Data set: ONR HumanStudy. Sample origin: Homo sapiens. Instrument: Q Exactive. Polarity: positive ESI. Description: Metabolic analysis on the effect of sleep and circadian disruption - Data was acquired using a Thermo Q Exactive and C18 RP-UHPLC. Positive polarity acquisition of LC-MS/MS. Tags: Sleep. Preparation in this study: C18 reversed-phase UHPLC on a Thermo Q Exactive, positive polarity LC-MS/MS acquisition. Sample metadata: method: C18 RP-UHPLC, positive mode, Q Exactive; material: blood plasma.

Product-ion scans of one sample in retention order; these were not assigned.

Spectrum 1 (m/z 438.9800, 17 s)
- High [over 50%]: 403.007
- Low [up to 15%]: 62.982, 80.948, 82.945, 112.896, 199.991, 207.014, 381.024, 404.010

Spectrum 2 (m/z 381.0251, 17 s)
- High [over 50%]: 80.948, 199.991, 203.053, 381.025
- Mid [15 to 50%]: 82.945, 255.032
- Low [up to 15%]: 62.982, 112.896, 207.014, 323.019

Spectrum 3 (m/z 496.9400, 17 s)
- High [over 50%]: 403.007
- Mid [15 to 50%]: 80.948, 460.966
- Low [up to 15%]: 82.945, 96.922, 112.896, 207.014, 381.021, 404.010, 462.963

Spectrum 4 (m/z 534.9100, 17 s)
- High [over 50%]: 403.007
- Mid [15 to 50%]: 96.922, 112.896, 114.893, 381.025, 460.965, 462.963
- Low [up to 15%]: 98.920, 404.010, 418.981

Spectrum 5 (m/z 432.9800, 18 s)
- High [over 50%]: 396.998
- Mid [15 to 50%]: 337.061
- Low [up to 15%]: 80.948, 135.003, 359.043, 398.002, 398.998

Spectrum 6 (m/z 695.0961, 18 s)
- High [over 50%]: 337.061, 359.043
- Mid [15 to 50%]: 112.896, 204.024, 269.048, 315.079, 403.008
- Low [up to 15%]: 287.058, 360.046, 695.096

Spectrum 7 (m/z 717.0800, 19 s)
- High [over 50%]: 315.079, 359.043, 381.025
- Mid [15 to 50%]: 112.896, 199.991, 269.048, 337.065, 403.007
- Low [up to 15%]: 203.080, 717.081

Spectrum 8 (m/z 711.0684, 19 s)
- High [over 50%]: 315.079, 353.035, 375.016
- Mid [15 to 50%]: 337.061
- Low [up to 15%]: 112.896, 316.082, 331.052, 354.038, 359.043, 376.021

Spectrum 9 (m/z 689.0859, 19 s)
- High [over 50%]: 315.079, 353.035
- Mid [15 to 50%]: 396.998
- Low [up to 15%]: 316.082, 331.053, 337.061, 354.039, 355.035, 398.002, 689.088

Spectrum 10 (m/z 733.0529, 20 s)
- High [over 50%]: 315.079
- Mid [15 to 50%]: 353.036, 375.014, 396.997
- Low [up to 15%]: 112.897, 219.052, 316.087, 331.057, 337.066, 359.049

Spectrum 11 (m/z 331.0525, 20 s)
- High [over 50%]: 331.053
- Low [up to 15%]: 56.965, 181.067, 199.076, 225.054, 243.065, 261.080, 269.044, 287.054, 305.065

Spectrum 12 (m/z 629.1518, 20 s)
- High [over 50%]: 337.061
- Low [up to 15%]: 204.024, 279.055, 315.078, 338.064

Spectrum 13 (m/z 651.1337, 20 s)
- High [over 50%]: 315.079
- Mid [15 to 50%]: 359.043
- Low [up to 15%]: 269.048, 316.082, 360.046

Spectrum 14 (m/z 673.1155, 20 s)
- High [over 50%]: 315.079, 337.061
- Mid [15 to 50%]: 381.025
- Low [up to 15%]: 199.991, 204.024, 279.055, 316.082, 338.064, 382.028, 673.116

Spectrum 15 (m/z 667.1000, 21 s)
- High [over 50%]: 315.078, 375.015
- Mid [15 to 50%]: 331.053
- Low [up to 15%]: 316.082, 376.018, 377.016

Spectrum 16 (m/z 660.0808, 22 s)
- High [over 50%]: 315.079
- Mid [15 to 50%]: 369.003
- Low [up to 15%]: 182.045, 276.148, 316.082, 316.141

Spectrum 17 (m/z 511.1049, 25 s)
- High [over 50%]: 331.044
- Mid [15 to 50%]: 225.058, 243.068, 287.054
- Low [up to 15%]: 112.100, 120.082, 305.068, 337.066, 346.015, 381.028

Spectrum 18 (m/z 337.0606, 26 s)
- High [over 50%]: 337.061
- Mid [15 to 50%]: 132.003, 204.024, 279.055
- Low [up to 15%]: 138.053, 175.045, 203.077, 218.076, 233.054, 247.066

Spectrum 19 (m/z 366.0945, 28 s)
- High [over 50%]: 264.988, 324.000, 366.095
- Mid [15 to 50%]: 120.081, 188.073, 200.148, 230.081, 239.008, 251.980
- Low [up to 15%]: 166.086

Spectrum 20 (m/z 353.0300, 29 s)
- High [over 50%]: 353.032
- Low [up to 15%]: 96.958, 120.082, 134.999, 188.071, 215.089, 265.050, 267.050, 309.042, 311.039

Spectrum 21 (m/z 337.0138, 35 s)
- High [over 50%]: 197.079, 215.087, 267.044
- Mid [15 to 50%]: 132.005, 142.000, 195.027, 204.024, 268.051, 279.060, 311.035

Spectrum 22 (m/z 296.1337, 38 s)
- High [over 50%]: 150.077
- Mid [15 to 50%]: 132.066, 160.060, 162.065
- Low [up to 15%]: 114.067, 133.070, 134.072, 151.082, 161.066, 272.924

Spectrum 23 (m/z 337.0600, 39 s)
- High [over 50%]: 215.087, 267.045, 337.059
- Mid [15 to 50%]: 132.005, 197.076, 204.024, 279.061, 311.034
- Low [up to 15%]: 203.078, 285.059

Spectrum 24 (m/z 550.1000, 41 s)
- High [over 50%]: 188.070
- Mid [15 to 50%]: 205.097
- Low [up to 15%]: 112.099, 146.060, 189.074, 206.101, 302.018, 346.015, 347.022

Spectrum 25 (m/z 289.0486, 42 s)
- High [over 50%]: 261.054
- Mid [15 to 50%]: 217.064, 279.064
- Low [up to 15%]: 84.960, 174.025, 192.036, 215.053, 235.079, 243.047, 262.057

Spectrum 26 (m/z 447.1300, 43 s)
- High [over 50%]: 261.054
- Mid [15 to 50%]: 279.064
- Low [up to 15%]: 188.073, 192.035, 217.069, 261.028, 262.061, 280.071, 402.118, 430.114

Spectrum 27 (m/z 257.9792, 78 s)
- High [over 50%]: 234.951
- Mid [15 to 50%]: 104.108, 194.019, 210.047, 217.962
- Low [up to 15%]: 62.982, 125.937, 194.945, 235.953, 254.036

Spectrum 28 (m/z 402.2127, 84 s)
- High [over 50%]: 202.107, 402.214
- Mid [15 to 50%]: 123.118
- Low [up to 15%]: 57.994, 145.040, 145.050, 185.081, 203.112, 265.273

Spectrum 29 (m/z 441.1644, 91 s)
- High [over 50%]: 395.158
- Mid [15 to 50%]: 396.169
- Low [up to 15%]: 73.919, 321.125

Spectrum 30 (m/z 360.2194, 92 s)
- High [over 50%]: 146.098
- Mid [15 to 50%]: 123.117, 360.219
- Low [up to 15%]: 102.092, 128.089, 145.104, 147.104, 234.024, 272.047, 293.063

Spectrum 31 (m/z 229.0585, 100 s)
- High [over 50%]: 181.097
- Mid [15 to 50%]: 211.129, 212.131, 229.062
- Low [up to 15%]: 111.081, 128.952, 146.963, 163.942, 181.952, 182.102

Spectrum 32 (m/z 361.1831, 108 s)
- High [over 50%]: 361.183
- Low [up to 15%]: 57.071, 127.171, 144.956, 149.026, 174.785, 269.093, 295.076, 299.840, 305.161

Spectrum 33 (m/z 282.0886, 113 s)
- High [over 50%]: 124.087, 206.039
- Mid [15 to 50%]: 108.044, 125.091, 158.006, 205.047, 207.042, 282.089
- Low [up to 15%]: 92.049, 159.010

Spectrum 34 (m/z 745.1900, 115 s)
- High [over 50%]: 279.090
- Mid [15 to 50%]: 204.043, 280.093
- Low [up to 15%]: 124.089, 156.011, 281.092

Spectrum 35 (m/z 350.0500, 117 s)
- High [over 50%]: 199.028, 262.989, 280.999
- Mid [15 to 50%]: 181.017, 286.005, 304.016
- Low [up to 15%]: 217.038, 244.979, 263.993, 282.003

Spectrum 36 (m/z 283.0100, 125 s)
- High [over 50%]: 223.970, 225.968, 265.980, 267.978
- Mid [15 to 50%]: 117.057, 143.073
- Low [up to 15%]: 158.084, 224.974, 237.001, 266.984

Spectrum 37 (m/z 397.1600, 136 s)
- High [over 50%]: 397.160
- Low [up to 15%]: 71.086, 361.185

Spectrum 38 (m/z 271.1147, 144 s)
- High [over 50%]: 271.115

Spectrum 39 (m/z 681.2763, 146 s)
- High [over 50%]: 152.071, 285.123, 429.166
- Mid [15 to 50%]: 224.107, 267.112, 286.126, 430.169
- Low [up to 15%]: 266.121, 284.132, 301.159

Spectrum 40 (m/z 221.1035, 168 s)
- High [over 50%]: 176.981, 199.997
- Mid [15 to 50%]: 72.081, 90.977, 174.985
- Low [up to 15%]: 158.972, 175.030, 181.988, 194.993, 205.135

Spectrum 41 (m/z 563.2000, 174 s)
- High [over 50%]: 563.199
- Mid [15 to 50%]: 89.061
- Low [up to 15%]: 51.046, 90.939, 117.156, 133.087, 240.268, 269.704, 350.830, 527.230

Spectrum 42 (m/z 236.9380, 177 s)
- High [over 50%]: 193.028, 213.923
- Mid [15 to 50%]: 55.935, 161.047, 170.052, 183.912, 201.923, 202.033, 230.045
- Low [up to 15%]: 231.933

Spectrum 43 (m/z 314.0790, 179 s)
- High [over 50%]: 156.077, 158.009, 314.079
- Mid [15 to 50%]: 92.049, 108.044, 157.081, 245.103
- Low [up to 15%]: 156.011, 158.082, 159.012

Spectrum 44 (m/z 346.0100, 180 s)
- High [over 50%]: 112.100
- Mid [15 to 50%]: 70.066, 217.030, 241.136, 301.159, 302.018
- Low [up to 15%]: 123.118, 172.032, 174.010, 202.110

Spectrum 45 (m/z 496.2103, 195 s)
- High [over 50%]: 243.113, 285.123, 303.133
- Mid [15 to 50%]: 255.116, 301.123, 304.141
- Low [up to 15%]: 166.088, 194.084, 286.130, 302.126

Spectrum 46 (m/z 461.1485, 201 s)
- High [over 50%]: 415.143
- Mid [15 to 50%]: 341.106, 416.146
- Low [up to 15%]: 112.992, 131.003, 149.013, 342.113, 417.153

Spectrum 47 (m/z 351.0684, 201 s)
- High [over 50%]: 305.035
- Mid [15 to 50%]: 197.084, 241.075, 287.025, 323.052
- Low [up to 15%]: 199.031, 202.109, 262.994, 305.004, 306.042

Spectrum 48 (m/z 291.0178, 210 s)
- High [over 50%]: 132.066, 133.065, 160.060
- Mid [15 to 50%]: 55.935, 183.014, 268.002, 286.014
- Low [up to 15%]: 210.000, 224.017, 228.011

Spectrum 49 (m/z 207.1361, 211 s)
- High [over 50%]: 84.960, 143.997
- Mid [15 to 50%]: 102.970, 125.986
- Low [up to 15%]: 120.981, 162.007, 207.136

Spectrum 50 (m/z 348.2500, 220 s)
- High [over 50%]: 233.190
- Mid [15 to 50%]: 116.070, 234.193
- Low [up to 15%]: 70.887, 143.096, 202.109, 206.201, 295.227

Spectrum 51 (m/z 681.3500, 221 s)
- High [over 50%]: 192.102
- Mid [15 to 50%]: 166.088, 193.108, 194.119, 204.105, 220.100, 266.102, 301.159, 303.174, 317.191

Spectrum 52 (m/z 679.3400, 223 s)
- High [over 50%]: 192.102
- Mid [15 to 50%]: 166.086, 220.097, 264.091, 266.102, 301.158, 317.191, 389.177
- Low [up to 15%]: 303.174, 343.170

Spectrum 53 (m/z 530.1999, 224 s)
- High [over 50%]: 443.141
- Mid [15 to 50%]: 172.943, 190.953, 195.959, 213.969, 425.130, 444.144
- Low [up to 15%]: 154.932, 407.118, 426.133

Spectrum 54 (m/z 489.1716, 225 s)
- High [over 50%]: 443.141
- Mid [15 to 50%]: 172.943, 190.956, 425.139, 444.153
- Low [up to 15%]: 195.961, 345.177, 363.191, 407.126, 415.206

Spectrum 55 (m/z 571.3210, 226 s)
- High [over 50%]: 202.107
- Mid [15 to 50%]: 123.118, 145.052, 443.147
- Low [up to 15%]: 102.092, 172.944, 203.112, 444.148, 469.159, 571.329

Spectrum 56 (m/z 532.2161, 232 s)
- High [over 50%]: 172.943, 190.953, 195.959, 213.969, 445.157
- Mid [15 to 50%]: 154.934, 427.153
- Low [up to 15%]: 56.965, 89.060, 446.166

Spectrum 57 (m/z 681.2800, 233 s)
- High [over 50%]: 299.138
- Mid [15 to 50%]: 152.073, 429.172
- Low [up to 15%]: 169.893, 246.105, 296.709, 300.144, 301.156, 344.184, 430.175

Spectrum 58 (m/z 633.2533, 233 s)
- High [over 50%]: 299.138
- Mid [15 to 50%]: 300.147
- Low [up to 15%]: 271.110, 299.105, 429.165, 633.261

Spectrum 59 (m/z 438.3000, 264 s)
- High [over 50%]: 438.298
- Mid [15 to 50%]: 184.075
- Low [up to 15%]: 68.089, 95.086, 113.965, 123.118, 142.028, 162.078, 213.819, 314.851

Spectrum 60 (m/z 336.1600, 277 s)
- High [over 50%]: 136.052
- Mid [15 to 50%]: 124.112, 138.050, 336.161
- Low [up to 15%]: 81.071, 123.118, 137.057, 242.143
